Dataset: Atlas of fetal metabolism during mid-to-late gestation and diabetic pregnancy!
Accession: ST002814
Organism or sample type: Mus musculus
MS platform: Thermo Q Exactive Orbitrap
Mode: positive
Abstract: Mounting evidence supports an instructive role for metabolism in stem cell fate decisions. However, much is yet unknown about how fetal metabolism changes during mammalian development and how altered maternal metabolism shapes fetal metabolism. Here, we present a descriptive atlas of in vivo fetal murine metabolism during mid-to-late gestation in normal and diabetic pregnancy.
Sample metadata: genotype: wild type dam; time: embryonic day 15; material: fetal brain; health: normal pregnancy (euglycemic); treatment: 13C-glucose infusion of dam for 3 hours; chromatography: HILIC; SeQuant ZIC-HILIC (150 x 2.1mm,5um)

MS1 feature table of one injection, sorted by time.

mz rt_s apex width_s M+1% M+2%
149.0591 1086 6.1e3 295 - -
506.8484 1086 6.1e3 31 - -
81.0172 1086 5.1e3 172 - -
158.1644 1089 1.3e5 72 9 -
601.8437 1093 3.3e4 27 - -
604.8048 1093 7.9e3 13 - -
172.1688 1093 6.1e3 278 - -
91.0540 1093 5.8e3 79 - -
250.1785 1093 4.5e3 34 - -
632.8439 1096 1.3e5 27 10 -
402.8801 1096 1.2e5 34 5 -
716.8257 1096 1.2e5 24 11 -
548.8621 1096 1.1e5 30 9 -
486.8621 1096 1.0e5 34 - -
424.8620 1096 8.7e4 34 - -
570.8438 1096 8.3e4 30 - -
610.8620 1096 5.9e4 30 - -
674.8349 1096 5.5e4 24 14 -
676.8075 1096 4.7e4 27 - -
758.8169 1096 4.6e4 24 - -
685.8256 1096 4.5e4 24 - -
663.8438 1096 4.2e4 24 - -
592.8253 1096 4.0e4 27 - -
621.8530 1096 3.8e4 27 - -
508.8440 1096 3.8e4 27 - -
643.8347 1096 3.6e4 24 - -
778.8258 1096 3.6e4 30 - -
906.7714 1096 3.4e4 24 - -
926.7810 1096 3.4e4 24 - -
590.8529 1096 3.2e4 27 - -
811.7985 1096 3.2e4 24 - -
895.7809 1096 2.7e4 24 - -
486.8359 1096 2.5e4 30 - -
530.8283 1096 2.2e4 27 - -
559.8532 1096 2.2e4 20 - -
696.8167 1096 2.2e4 24 - -
780.7985 1096 2.0e4 20 - -
358.8907 1096 2.0e4 24 - -
612.8345 1096 1.8e4 20 - -
636.7908 1096 1.6e4 24 - -
707.8077 1096 1.5e4 17 - -
665.8159 1096 1.5e4 20 - -
801.3087 1096 1.3e4 17 83 -
759.3181 1096 1.1e4 20 - -
623.8251 1096 1.1e4 20 - -
720.7721 1096 1.0e4 27 - -
749.7980 1096 1.0e4 20 - -
168.9684 1096 9.8e3 27 - -
885.2921 1096 9.7e3 13 131 -
844.7701 1096 9.1e3 20 - -
804.7534 1096 9.0e3 24 - -
664.3453 1096 7.9e3 17 - -
592.7987 1096 7.5e3 20 - -
770.3084 1096 7.3e3 17 - -
128.9617 1096 6.7e3 13 - -
678.7838 1096 5.7e3 27 - -
340.8800 1099 1.6e5 34 - -
526.8804 1099 1.4e5 34 7 4
800.8079 1099 9.2e4 24 12 -
380.8724 1099 8.6e4 30 - -
446.8438 1099 7.5e4 30 - -
884.7899 1099 7.1e4 24 18 -
654.8258 1099 6.9e4 30 11 -
694.8439 1099 5.1e4 30 - -
738.8075 1099 4.6e4 24 - -
968.7720 1099 4.3e4 24 18 -
842.7990 1099 4.2e4 24 - -
705.8348 1099 4.0e4 24 - -
727.8165 1099 4.0e4 24 - -
853.7895 1099 3.7e4 24 15 -
442.8982 1099 3.6e4 34 - -
822.7897 1099 3.6e4 27 - -
769.8073 1099 3.4e4 24 - -
552.8076 1099 3.2e4 30 - -
261.1195 1099 3.1e4 315 - -
747.8257 1099 3.0e4 24 - -
698.7897 1099 2.9e4 30 - -
614.8088 1099 2.8e4 30 - -
789.8169 1099 2.4e4 24 - -
937.7717 1099 2.4e4 24 - -
128.9684 1099 2.2e4 27 - -
579.8620 1099 2.0e4 27 - -
831.8082 1099 1.9e4 20 - -
990.7536 1099 1.9e4 24 - -
862.8085 1099 1.8e4 27 - -
864.7798 1099 1.8e4 20 - -
760.7887 1099 1.8e4 24 - -
979.7628 1099 1.7e4 17 - -
184.9604 1099 1.7e4 75 - -
873.7993 1099 1.6e4 20 - -
946.7911 1099 1.5e4 27 - -
948.7608 1099 1.4e4 17 - -
405.1973 1099 1.3e4 58 - -
928.7529 1099 1.2e4 20 - -
517.8620 1099 1.2e4 20 - -
675.3368 1099 1.2e4 20 64 -
843.2996 1099 1.0e4 17 - -
581.8345 1099 1.0e4 20 - -
706.3366 1099 1.0e4 17 - -
915.7910 1099 9.6e3 17 - -
633.3458 1099 9.5e3 20 - -
917.7621 1099 9.1e3 17 - -
728.3182 1099 9.0e3 17 - -
234.9119 1099 8.4e3 13 - -
539.8435 1099 8.2e3 17 - -
791.7888 1099 8.2e3 13 - -
854.2903 1099 8.1e3 17 68 -
658.7691 1099 7.8e3 23 - -
896.2823 1099 7.8e3 13 - -
300.2003 1099 5.9e3 103 - -
385.1449 1099 5.6e3 24 - -
204.1587 1099 5.4e3 82 - -
174.1481 1099 5.2e3 51 - -
106.9714 1102 2.1e5 27 - -
274.9345 1102 1.8e5 24 - -
380.8981 1102 1.8e5 34 5 -
358.9163 1102 1.1e5 34 - -
212.9347 1102 8.2e4 24 - -
464.8802 1102 7.8e4 34 - -
252.9269 1102 7.6e4 30 - -
72.0811 1102 7.4e4 301 - -
208.9375 1102 3.8e4 38 - -
142.0049 1102 3.7e4 79 - -
105.0422 1102 2.6e4 27 - -
216.0653 1102 2.1e4 48 - -
147.9974 1102 1.8e4 24 - -
782.7717 1102 1.5e4 30 - -
257.0980 1102 1.5e4 34 - -
528.8526 1102 1.2e4 24 - -
717.3275 1102 1.1e4 20 122 -
833.7797 1102 1.0e4 13 - -
724.8123 1106 2.2e4 14 - -
128.9570 1106 1.8e4 20 - -
766.8030 1106 1.7e4 14 - -
128.9142 1106 1.4e4 20 - -
735.8035 1106 1.3e4 17 - -
143.9841 1106 1.3e4 34 - -
850.7849 1106 1.3e4 24 - -
819.7839 1106 1.3e4 14 - -
777.7940 1106 1.2e4 17 - -
165.0113 1106 1.2e4 31 - -
168.9374 1106 1.1e4 24 - -
88.0579 1106 5.0e3 51 - -
732.7996 1110 2.9e4 14 - -
816.7817 1110 2.2e4 14 - -
682.8215 1110 1.9e4 14 - -
640.8302 1110 1.5e4 20 - -
671.8298 1110 1.4e4 14 - -
693.8117 1110 1.3e4 17 - -
250.8903 1113 1.6e5 17 - -
290.8825 1113 8.4e4 17 - -
334.8720 1113 7.5e4 17 - -
396.8721 1113 4.7e4 14 - -
542.8541 1113 4.5e4 14 - -
356.8537 1113 4.3e4 14 - -
648.8177 1113 3.1e4 14 - -
396.8462 1113 2.8e4 18 - -
564.8359 1113 2.8e4 14 - -
418.8543 1113 2.8e4 14 - -
502.8359 1113 2.3e4 14 - -
670.7994 1113 2.2e4 14 - -
480.8542 1113 2.1e4 14 - -
84.9114 1113 1.6e4 34 - -
656.8022 1113 9.4e3 21 - -
312.8902 1117 9.1e4 17 - -
350.8459 1117 5.4e4 17 - -
558.8280 1117 3.9e4 14 - -
228.9087 1117 3.6e4 21 - -
290.9084 1117 3.3e4 17 - -
186.9172 1117 2.8e4 21 - -
374.8902 1117 2.4e4 14 - -
268.9007 1117 2.3e4 17 - -
224.9113 1117 1.5e4 14 - -
266.8641 1120 1.5e5 17 - -
328.8641 1120 7.2e4 17 - -
306.8564 1120 5.1e4 17 - -
412.8459 1120 3.2e4 14 - -
612.7574 1120 2.8e4 13 - -
212.1038 1120 2.3e4 44 - -
268.8621 1120 1.9e4 17 - -
202.9167 1120 1.3e4 14 - -
136.9456 1120 9.7e3 38 - -
430.8177 1120 8.4e3 13 - -
228.0055 1120 7.5e3 24 - -
202.8910 1123 5.7e4 34 - -
366.8198 1123 4.6e4 17 - -
306.8823 1123 4.4e4 31 - -
322.8303 1123 3.9e4 20 - -
590.7757 1123 3.7e4 17 - -
428.8197 1123 3.5e4 13 - -
628.7315 1123 2.9e4 13 - -
528.7757 1123 1.7e4 13 - -
466.7753 1123 1.4e4 13 - -
404.7756 1123 1.3e4 34 - -
86.9088 1123 6.6e3 17 - -
344.8379 1127 7.8e4 31 - -
80.9540 1127 4.9e4 38 - -
444.7936 1127 4.8e4 34 - -
244.8823 1127 3.9e4 27 - -
506.7939 1127 2.8e4 27 - -
160.9218 1127 2.5e4 34 - -
544.7500 1127 2.4e4 38 - -
728.6864 1127 2.3e4 17 - -
406.8380 1127 2.0e4 31 - -
608.7476 1127 1.8e4 34 - -
346.8358 1127 1.5e4 27 - -
384.7915 1127 1.5e4 27 - -
446.7911 1127 1.4e4 31 - -
828.6416 1127 1.3e4 20 - -
928.5985 1127 1.3e4 27 - -
482.7500 1127 1.2e4 38 - -
766.6420 1127 1.1e4 17 - -
212.1150 1127 1.1e4 24 - -
94.9258 1127 1.0e4 24 - -
675.7046 1127 9.5e3 14 - -
790.6856 1127 9.2e3 13 - -
250.0942 1127 9.1e3 27 - -
246.8806 1127 8.0e3 13 - -
282.8379 1130 1.6e5 31 - -
122.9451 1130 1.5e5 34 - -
606.7495 1130 4.7e4 34 - -
382.7936 1130 4.5e4 31 - -
644.7055 1130 3.7e4 45 - -
160.8792 1130 2.8e4 20 - -
744.6605 1130 2.7e4 38 33 57
421.1710 1130 2.4e4 75 - -
706.7045 1130 2.1e4 24 - -
646.7038 1130 1.9e4 38 - -
420.7497 1130 1.4e4 62 - -
222.9007 1130 1.4e4 27 - -
582.7048 1130 1.3e4 45 - -
124.9432 1130 1.2e4 31 - -
683.6912 1130 1.2e4 20 - -
944.5738 1130 1.2e4 48 - -
782.6154 1130 1.2e4 58 - -
846.6147 1130 1.1e4 38 - -
626.7223 1130 1.0e4 48 - -
682.6600 1130 9.7e3 55 - -
866.5962 1130 9.7e3 20 - -
708.7029 1130 9.5e3 27 - -
664.6772 1130 8.6e3 44 - -
946.5699 1130 8.1e3 44 - -
160.9096 1130 8.1e3 17 - -
322.8561 1133 1.5e5 27 - -
218.8647 1133 1.2e5 27 - -
277.0933 1133 6.6e4 82 16 -
262.8543 1133 6.3e4 24 - -
398.7677 1133 6.1e4 34 - -
362.8095 1133 5.3e4 27 - -
137.9796 1133 4.0e4 96 - -
284.8360 1133 3.8e4 31 - -
324.8538 1133 3.6e4 31 - -
338.8041 1133 3.6e4 31 - -
722.6781 1133 2.8e4 34 - -
212.0624 1133 2.7e4 34 - -
94.9541 1133 2.1e4 20 - -
844.6163 1133 1.8e4 34 - -
424.8097 1133 1.7e4 27 - -
176.8898 1133 1.7e4 17 - -
806.6602 1133 1.5e4 34 - -
245.9778 1133 1.4e4 41 - -
176.8576 1133 1.4e4 27 - -
176.8853 1133 1.4e4 24 - -
703.6690 1133 1.4e4 38 - -
498.7234 1133 1.4e4 44 - -
680.6525 1133 1.3e4 31 - -
302.8079 1133 1.2e4 14 - -
178.8644 1133 1.1e4 17 - -
436.7230 1133 1.1e4 55 - -
669.6644 1133 1.0e4 51 - -
842.6104 1133 9.3e3 45 - -
733.6680 1133 9.1e3 27 - -
684.6906 1133 9.0e3 41 - -
652.6907 1133 8.2e3 44 - -
200.9201 1133 7.4e3 55 - -
421.3196 1133 7.2e3 262 - -
712.6547 1133 7.0e3 17 - -
376.7857 1137 2.4e5 24 - -
314.7855 1137 2.1e5 24 - -
360.8117 1137 1.7e5 27 - -
238.8743 1137 1.6e5 24 - -
438.7857 1137 1.2e5 24 - -
180.8705 1137 9.4e4 24 - -
234.8386 1137 9.3e4 24 - -
243.9793 1137 9.2e4 38 - -
622.7234 1137 8.5e4 41 - -
378.7836 1137 8.4e4 24 - -
460.7676 1137 8.4e4 34 - -
316.7836 1137 7.3e4 24 - -
422.8118 1137 6.6e4 27 - -
79.9899 1137 6.4e4 27 - -
538.7417 1137 6.1e4 31 - -
522.7678 1137 5.4e4 34 - -
232.0391 1137 5.3e4 65 - -
440.7837 1137 4.8e4 24 - -
354.7778 1137 4.5e4 27 - -
240.8724 1137 4.1e4 24 - -
560.7233 1137 3.6e4 58 22 48
624.7216 1137 3.5e4 45 - -
676.6529 1137 2.9e4 55 - -
160.8934 1137 2.6e4 24 - -
160.9075 1137 2.4e4 24 - -
164.8968 1137 2.0e4 27 - -
524.7657 1137 2.0e4 31 - -
273.0720 1137 1.8e4 41 - -
860.5912 1137 1.8e4 48 62 83
356.7757 1137 1.7e4 27 - -
280.8262 1137 1.5e4 24 - -
598.6786 1137 1.4e4 61 - -
618.6878 1137 1.3e4 21 - -
838.6090 1137 1.3e4 44 - -
351.0973 1137 1.3e4 34 - -
240.8852 1137 1.3e4 38 - -
143.9260 1137 1.2e4 17 - -
250.0621 1137 1.1e4 38 - -
318.7818 1137 1.1e4 21 - -
198.8975 1137 1.1e4 24 - -
178.8466 1137 1.1e4 21 - -
778.6071 1137 1.1e4 48 - -
876.5648 1137 1.1e4 52 - -
824.6337 1137 1.1e4 51 - -
753.6461 1137 1.1e4 31 - -
89.0696 1137 1.0e4 75 - -
840.6076 1137 1.0e4 52 - -
960.5466 1137 9.8e3 48 - -
611.7006 1137 9.7e3 51 - -
764.6336 1137 9.6e3 28 - -
882.5702 1137 9.2e3 45 - -
784.6462 1137 8.7e3 21 - -
702.6684 1137 8.0e3 34 - -
159.9580 1137 7.9e3 27 - -
178.9017 1137 7.7e3 27 - -
734.6683 1137 7.2e3 34 - -
630.6777 1137 6.7e3 17 - -
700.6316 1137 6.4e3 24 - -
603.7129 1137 6.4e3 41 - -
288.0051 1140 1.1e5 41 7 16
476.7415 1140 9.1e4 34 - -
638.6971 1140 7.3e4 55 - -
198.9218 1140 6.7e4 41 - -
660.6790 1140 5.4e4 55 22 56
414.7418 1140 4.9e4 31 - -
176.8664 1140 4.5e4 21 - -
478.7396 1140 4.2e4 31 - -
640.6954 1140 3.9e4 55 34 37
172.9186 1140 3.6e4 76 - -
94.9197 1140 3.5e4 27 - -
462.7655 1140 3.3e4 38 - -
540.7396 1140 3.2e4 27 - -
760.6347 1140 3.1e4 51 32 61
576.6971 1140 2.8e4 51 - -
160.8779 1140 2.7e4 27 - -
738.6522 1140 2.7e4 55 - -
370.7518 1140 2.7e4 27 - -
678.6511 1140 2.1e4 38 - -
776.6083 1140 1.9e4 48 - -
98.9258 1140 1.9e4 31 - -
400.7657 1140 1.9e4 41 - -
153.9570 1140 1.9e4 96 - -
94.9048 1140 1.8e4 27 - -
740.6509 1140 1.7e4 24 - -
416.7395 1140 1.7e4 24 - -
578.6951 1140 1.5e4 52 - -
710.6568 1140 1.4e4 28 - -
724.6776 1140 1.4e4 51 - -
798.5899 1140 1.3e4 52 - -
380.7817 1140 1.2e4 21 - -
742.6549 1140 1.1e4 45 - -
176.8120 1140 1.1e4 21 - -
700.6643 1140 1.1e4 31 - -
112.9310 1140 1.1e4 62 - -
878.5632 1140 1.1e4 44 - -
811.6108 1140 9.9e3 31 - -
650.6870 1140 9.9e3 38 - -
698.6335 1140 9.6e3 55 - -
898.5450 1140 9.5e3 45 - -
340.8024 1140 9.3e3 41 - -
180.9851 1140 8.4e3 31 - -
569.7091 1140 8.4e3 48 - -
546.7476 1140 8.0e3 27 - -
900.5419 1140 7.9e3 28 - -
864.5885 1140 7.5e3 24 - -
350.0050 1140 6.9e3 41 - -
176.8493 1144 5.3e4 27 - -
176.9019 1144 3.7e4 21 - -
94.9404 1144 2.8e4 21 - -
94.9265 1144 2.3e4 24 - -
822.6353 1144 1.8e4 48 - -
94.9322 1144 1.7e4 31 - -
619.6869 1144 1.2e4 48 - -
692.6782 1144 1.2e4 34 - -
691.6781 1144 1.1e4 31 - -
250.0361 1144 1.1e4 65 - -
139.9772 1144 1.0e4 86 - -
962.5452 1144 1.0e4 31 - -
610.7007 1144 9.1e3 55 - -
792.6326 1144 9.0e3 38 - -
279.0916 1144 8.8e3 145 - -
568.7097 1144 8.2e3 48 - -
853.6018 1144 8.2e3 28 - -
